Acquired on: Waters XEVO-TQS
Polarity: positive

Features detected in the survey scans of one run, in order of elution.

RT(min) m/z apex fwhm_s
1.78 150.011 4.2e6 96
1.78 410.171 3.5e6 14
1.78 86.612 3.5e6 33
1.78 149.691 3.0e6 59
1.78 182.350 2.9e6 59
1.78 125.997 2.8e6 33
1.78 128.814 2.5e6 18
1.78 410.235 2.1e6 22
1.82 343.903 1.7e7 6
1.82 344.095 1.4e7 6
1.82 327.384 1.3e7 10
1.82 327.000 1.1e7 8
1.82 327.512 6.5e6 6
1.82 86.996 5.8e6 18
1.82 87.188 5.3e6 65
1.82 86.932 4.7e6 65
1.82 127.726 4.3e6 16
1.82 87.380 4.0e6 55
1.82 150.075 3.7e6 98
1.82 113.253 3.0e6 57
1.82 454.285 2.5e6 16
1.82 454.541 2.4e6 18
1.82 84.754 2.3e6 12
1.82 153.149 2.3e6 18
1.85 498.461 2.9e6 16
1.85 110.563 2.7e6 35
1.85 158.208 2.4e6 27
1.85 410.299 2.4e6 16
1.85 133.169 2.4e6 22
1.89 110.947 8.2e6 18
1.89 110.883 6.0e6 37
1.89 112.100 4.7e6 41
1.89 126.253 4.3e6 35
1.89 410.363 2.9e6 20
1.89 69.256 2.9e6 106
1.89 126.381 2.4e6 14
1.89 453.901 2.4e6 16
1.89 88.341 2.4e6 31
1.89 182.414 2.3e6 20
1.92 111.139 1.0e7 14
